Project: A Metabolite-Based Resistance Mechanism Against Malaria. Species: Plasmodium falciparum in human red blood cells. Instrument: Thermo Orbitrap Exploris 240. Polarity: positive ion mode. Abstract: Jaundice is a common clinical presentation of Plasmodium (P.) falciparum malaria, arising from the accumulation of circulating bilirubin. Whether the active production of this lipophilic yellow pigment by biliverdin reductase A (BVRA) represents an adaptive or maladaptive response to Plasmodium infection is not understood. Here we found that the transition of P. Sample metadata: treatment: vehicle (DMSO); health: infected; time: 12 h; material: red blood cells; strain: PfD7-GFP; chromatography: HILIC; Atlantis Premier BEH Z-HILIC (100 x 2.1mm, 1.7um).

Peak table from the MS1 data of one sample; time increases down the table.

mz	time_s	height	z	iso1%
837.775	962	1.9e5	-	-
844.607	963	4.9e5	-	-
850.281	963	4.9e5	-	-
892.880	963	4.9e5	-	-
893.995	963	4.8e5	-	-
894.172	963	3.7e5	-	-
795.420	963	2.9e5	-	-
839.443	963	2.7e5	2	92
779.517	963	2.7e5	-	-
93.501	963	2.2e5	-	-
896.348	963	2.2e5	-	-
888.647	963	2.1e5	-	-
760.198	963	1.7e5	-	-
93.507	963	1.4e5	-	-
846.663	964	4.5e5	-	-
802.365	964	3.7e5	-	-
798.474	964	3.6e5	-	-
93.482	964	3.5e5	-	-
839.387	964	2.8e5	-	-
837.387	964	2.5e5	3	85
755.100	964	2.5e5	-	-
858.449	964	2.4e5	-	-
843.164	964	2.4e5	-	-
755.200	964	1.9e5	-	-
836.886	964	1.5e5	3	158
199.180	964	1.3e5	-	-
888.115	965	5.2e5	-	-
798.999	965	5.0e5	-	-
840.722	965	3.5e5	-	-
850.448	965	3.4e5	-	-
795.579	965	2.6e5	-	-
846.551	965	2.1e5	-	-
794.472	966	2.5e5	-	-
779.791	966	2.5e5	-	-
847.108	966	2.3e5	-	-
802.101	966	1.7e5	-	-
755.150	966	1.7e5	-	-
888.056	966	3.7e5	-	-
838.275	966	3.7e5	-	-
797.788	966	3.4e5	-	-
844.885	966	3.0e5	-	-
850.559	966	3.0e5	-	-
887.583	966	2.6e5	-	-
847.884	966	1.7e5	-	-
760.248	967	3.6e5	-	-
723.144	967	3.3e5	-	-
839.221	967	3.3e5	-	-
885.634	967	2.6e5	-	-
894.468	967	2.5e5	-	-
845.662	967	2.5e5	-	-
890.234	967	2.0e5	-	-
858.560	967	1.9e5	-	-
754.548	967	1.6e5	-	-
796.474	968	3.9e5	-	-
887.998	968	3.9e5	-	-
797.632	968	3.2e5	-	-
758.501	968	2.9e5	-	-
893.527	968	2.8e5	-	-
894.350	968	2.7e5	-	-
836.496	968	2.3e5	-	-
798.894	968	2.2e5	-	-
858.170	968	1.9e5	-	-
836.941	968	1.9e5	-	-
802.048	968	1.9e5	-	-
378.057	968	1.8e5	-	-
760.148	969	3.5e5	-	-
688.639	969	2.8e5	-	-
796.526	969	2.7e5	-	-
889.351	969	2.5e5	-	-
896.407	969	2.4e5	-	-
836.387	969	2.1e5	-	-
796.685	969	2.1e5	-	-
759.752	969	1.7e5	-	-
888.881	969	1.6e5	-	-
886.997	969	1.5e5	-	-
835.773	969	1.4e5	-	-
838.832	970	5.5e5	-	-
802.154	970	2.8e5	-	-
758.250	970	2.2e5	-	-
836.217	970	1.9e5	-	-
890.176	970	1.7e5	-	-
850.336	971	4.7e5	-	-
794.894	971	4.4e5	-	-
794.208	971	4.4e5	-	-
723.336	971	3.9e5	-	-
891.527	971	3.7e5	-	-
844.162	971	3.6e5	-	-
888.998	971	2.7e5	-	-
839.443	971	2.4e5	-	-
793.841	971	2.0e5	-	-
754.398	971	1.7e5	-	-
844.997	971	1.7e5	-	-
896.347	971	1.6e5	-	-
837.496	971	1.3e5	-	-
720.332	971	1.1e5	-	-
894.053	972	3.9e5	-	-
813.267	972	3.7e5	-	-
756.950	972	2.7e5	-	-
93.464	972	2.2e5	-	-
98.981	972	1.4e5	-	-
93.488	973	3.0e5	-	-
795.262	973	2.7e5	-	-
844.942	973	2.6e5	2	66
896.819	973	2.5e5	-	-
885.523	973	2.5e5	-	-
858.115	973	2.4e5	-	-
850.614	973	2.3e5	-	-
793.893	973	2.3e5	-	-
723.382	973	2.3e5	-	-
756.600	973	2.2e5	-	-
765.402	973	2.0e5	-	-
839.998	973	1.3e5	-	-
756.701	973	1.3e5	-	-
794.788	974	5.6e5	-	-
796.368	974	5.2e5	-	-
839.054	974	5.0e5	-	-
799.839	974	3.9e5	-	-
838.109	974	3.7e5	-	-
800.419	974	2.4e5	-	-
888.526	974	1.4e5	-	-
760.098	975	3.8e5	-	-
887.409	975	3.4e5	-	-
839.499	976	3.6e5	-	-
840.778	976	3.1e5	-	-
794.526	976	3.0e5	-	-
723.192	976	2.3e5	-	-
757.950	976	1.9e5	-	-
896.994	976	1.3e5	-	-
759.552	977	5.5e5	-	-
794.578	977	5.4e5	-	-
892.233	977	4.7e5	-	-
800.049	977	3.7e5	-	-
795.631	977	3.5e5	-	-
838.332	977	2.5e5	-	-
757.851	977	2.2e5	-	-
844.663	978	4.2e5	-	-
885.577	978	3.2e5	-	-
805.793	978	2.3e5	-	-
889.116	978	2.2e5	-	-
838.499	978	2.0e5	-	-
846.830	978	4.4e5	-	-
756.350	978	3.0e5	-	-
762.248	978	2.7e5	-	-
857.669	978	2.3e5	-	-
896.761	978	2.2e5	-	-
896.879	978	2.2e5	-	-
759.947	978	1.6e5	-	-
836.998	978	1.6e5	-	-
845.220	978	1.6e5	-	-
802.208	979	3.1e5	-	-
759.150	979	2.9e5	-	-
796.527	979	2.7e5	-	-
838.554	979	2.6e5	-	-
759.996	979	2.0e5	-	-
801.888	979	1.4e5	-	-
721.478	980	4.9e5	-	-
759.201	980	4.5e5	-	-
796.105	980	4.4e5	-	-
802.523	980	2.8e5	-	-
889.058	980	2.5e5	-	-
838.387	980	2.3e5	-	-
892.645	980	2.2e5	-	-
889.469	980	2.1e5	-	-
794.158	980	1.9e5	-	-
723.240	981	5.3e5	-	-
794.103	981	3.3e5	-	-
837.941	981	3.1e5	-	-
888.763	981	2.4e5	-	-
839.165	981	2.2e5	-	-
765.404	981	1.8e5	-	-
793.101	981	1.3e5	-	-
840.221	982	5.4e5	-	-
844.273	982	4.2e5	-	-
756.400	982	2.9e5	-	-
756.549	982	2.5e5	-	-
758.701	982	2.4e5	-	-
723.431	982	2.4e5	-	-
839.387	982	2.0e5	-	-
887.587	982	2.0e5	-	-
754.998	982	1.9e5	-	-
886.409	982	1.8e5	-	-
845.605	982	1.6e5	-	-
131.118	982	1.0e5	-	-
844.552	983	5.4e5	-	-
837.330	983	3.7e5	-	-
795.000	983	2.6e5	-	-
779.518	983	2.4e5	-	-
802.260	983	2.3e5	-	-
885.631	983	2.1e5	-	-
136.062	983	1.1e5	-	-
838.887	984	5.6e5	-	-
891.353	984	4.0e5	-	-
891.294	984	3.4e5	-	-
887.350	984	3.4e5	-	-
850.170	984	3.4e5	-	-
799.997	984	3.1e5	-	-
840.833	984	3.1e5	-	-
838.443	984	2.9e5	-	-
805.741	984	2.8e5	-	-
805.425	984	2.7e5	-	-
844.996	984	2.7e5	-	-
88.574	984	2.3e5	-	-
888.468	984	2.1e5	-	-
760.198	984	1.8e5	-	-
799.052	985	4.0e5	-	-
813.111	985	3.7e5	-	-
846.996	985	3.5e5	-	-
805.688	985	3.2e5	-	-
891.470	985	3.2e5	-	-
885.407	985	2.8e5	-	-
794.315	985	2.7e5	-	-
885.686	985	2.7e5	-	-
796.578	985	2.5e5	-	-
88.556	985	2.3e5	-	-
760.349	985	2.2e5	-	-
885.463	985	2.1e5	-	-
805.476	985	2.0e5	-	-
760.049	985	1.9e5	-	-
847.218	985	1.6e5	-	-
60.044	985	1.3e5	-	-
797.738	986	4.3e5	-	-
838.719	986	4.0e5	-	-
800.261	986	4.0e5	-	-
842.998	986	3.1e5	-	-
857.268	986	3.0e5	-	-
844.943	986	2.5e5	-	-
893.701	986	2.3e5	-	-
813.320	986	2.2e5	-	-
755.049	986	2.1e5	-	-
723.097	986	1.9e5	-	-
793.208	986	1.8e5	-	-
795.685	986	1.7e5	-	-
98.981	986	1.4e5	-	-
893.175	987	5.4e5	1	67
843.443	987	5.2e5	-	-
887.291	987	4.1e5	-	-
796.053	987	3.7e5	-	-
795.368	987	3.6e5	-	-
793.944	987	3.6e5	-	-
800.366	987	3.5e5	-	-
889.528	987	3.2e5	-	-
756.300	987	2.0e5	-	-
837.555	987	1.7e5	-	-
199.180	987	1.3e5	-	-
838.610	988	3.9e5	-	-
837.441	988	3.2e5	-	-
858.338	988	3.0e5	-	-
813.162	988	2.8e5	-	-
893.584	988	2.0e5	-	-
836.720	988	1.9e5	2	154
798.789	988	1.8e5	-	-
850.054	988	1.5e5	-	-
93.507	988	1.3e5	-	-
896.525	989	3.3e5	-	-
847.109	989	3.2e5	1	79
845.773	989	2.5e5	-	-
798.736	989	2.3e5	-	-
757.752	989	2.2e5	-	-
845.885	989	2.1e5	-	-
839.832	990	2.8e5	-	-
848.329	990	2.5e5	-	-
794.736	990	5.2e5	-	-
797.895	990	4.9e5	-	-
840.833	990	4.6e5	-	-
839.721	990	4.3e5	-	-
756.400	990	3.9e5	-	-
759.652	990	3.0e5	-	-
756.500	990	2.6e5	-	-
890.234	990	1.8e5	-	-
889.292	990	1.8e5	-	-
805.900	990	1.4e5	-	-
838.665	991	4.7e5	-	-
845.439	991	2.9e5	-	-
793.735	991	2.5e5	-	-
845.551	991	2.3e5	-	-
759.750	991	2.1e5	-	-
761.195	991	1.7e5	-	-
758.500	992	3.8e5	-	-
839.610	992	3.7e5	-	-
844.830	992	2.6e5	-	-
893.936	992	2.4e5	-	-
839.998	992	2.1e5	-	-
857.168	992	1.8e5	-	-
779.335	992	1.7e5	-	-
800.208	993	5.4e5	-	-
843.388	993	5.2e5	-	-
893.760	993	4.3e5	-	-
887.232	993	3.7e5	-	-
839.776	993	3.3e5	-	-
895.465	993	2.6e5	-	-
760.299	993	2.5e5	-	-
843.109	993	2.4e5	-	-
885.576	993	2.3e5	-	-
886.467	993	2.3e5	-	-
845.718	993	2.3e5	-	-
845.662	993	2.2e5	-	-
839.665	994	4.7e5	-	-
842.055	994	4.2e5	-	-
793.999	994	3.9e5	-	-
805.581	994	3.6e5	-	-
838.553	994	3.1e5	-	-
888.940	994	2.9e5	-	-
758.150	994	2.8e5	-	-
836.996	994	2.5e5	2	105
796.685	994	2.4e5	-	-
844.108	994	2.2e5	-	-
886.528	994	2.2e5	-	-
887.760	994	2.1e5	-	-
886.351	994	2.0e5	-	-
836.774	994	1.7e5	-	-
840.889	995	5.2e5	-	-
847.945	995	3.0e5	-	-
847.052	995	2.1e5	-	-
888.528	995	2.1e5	-	-
837.387	995	1.7e5	-	-
840.666	996	5.5e5	-	-
888.175	996	4.1e5	-	-
801.261	996	2.4e5	-	-
714.559	996	2.3e5	-	-
841.999	997	4.6e5	-	-
838.332	997	3.6e5	1	67
797.632	997	3.3e5	-	-
802.472	997	2.3e5	-	-
755.100	997	2.2e5	-	-
803.784	997	2.2e5	-	-
754.950	997	2.0e5	-	-
760.399	997	2.0e5	-	-
723.430	997	1.7e5	-	-
793.261	997	1.6e5	-	-
758.750	997	1.6e5	-	-
794.156	998	2.6e5	-	-
891.586	998	2.0e5	-	-
801.682	999	3.4e5	1	38
894.526	999	3.2e5	-	-
887.526	999	3.1e5	-	-
839.498	999	2.8e5	-	-
802.522	999	2.6e5	-	-
848.272	999	2.3e5	-	-
758.300	1000	5.2e5	-	-
758.200	1000	4.2e5	-	-
840.054	1000	3.0e5	-	-
800.260	1000	3.0e5	-	-
798.685	1000	2.7e5	-	-
805.474	1000	2.5e5	-	-
795.474	1000	2.0e5	-	-
892.586	1000	2.0e5	-	-
756.600	1000	1.9e5	-	-
758.551	1001	4.7e5	-	-
847.996	1001	2.3e5	-	-
845.996	1001	2.2e5	3	197
801.208	1001	1.8e5	-	-
798.632	1001	4.8e5	-	-
892.411	1001	4.7e5	-	-
893.587	1001	4.7e5	-	-
800.367	1001	4.5e5	-	-
894.467	1001	4.0e5	-	-
847.721	1001	3.6e5	-	-
801.631	1001	3.5e5	-	-
795.420	1001	3.4e5	-	-
839.277	1001	3.4e5	-	-
172.133	1001	3.4e5	-	-
802.207	1001	3.1e5	-	-
838.221	1001	3.0e5	-	-
795.315	1001	2.6e5	-	-
851.496	1001	1.7e5	-	-
843.055	1002	5.5e5	-	-
893.527	1002	5.3e5	-	-
223.989	1002	5.1e5	-	-
891.705	1002	4.8e5	-	-
845.109	1002	4.2e5	2	55
806.682	1002	4.2e5	-	-
800.735	1002	3.9e5	-	-
759.651	1002	3.6e5	-	-
895.817	1002	3.5e5	-	-
848.885	1002	3.5e5	1	83
850.112	1002	2.8e5	1	84
889.469	1002	2.0e5	-	-
806.790	1002	1.9e5	-	-
800.682	1003	5.6e5	-	-
889.763	1003	5.5e5	-	-
844.997	1003	5.2e5	3	77
891.763	1003	5.0e5	1	78
241.999	1003	4.4e5	-	-
894.702	1003	4.3e5	-	-
837.166	1003	4.2e5	-	-
894.644	1003	4.0e5	-	-
758.650	1003	3.9e5	-	-
893.818	1003	3.2e5	-	-
895.997	1003	3.0e5	-	-
846.163	1003	2.8e5	-	-
802.051	1003	2.7e5	-	-
897.346	1003	2.4e5	-	-
896.405	1003	2.4e5	-	-
896.232	1003	2.4e5	-	-
843.165	1003	2.3e5	-	-
192.062	1003	2.3e5	-	-
794.472	1003	2.3e5	-	-
802.153	1003	2.1e5	-	-
309.974	1003	1.7e5	-	-
850.667	1003	1.6e5	-	-
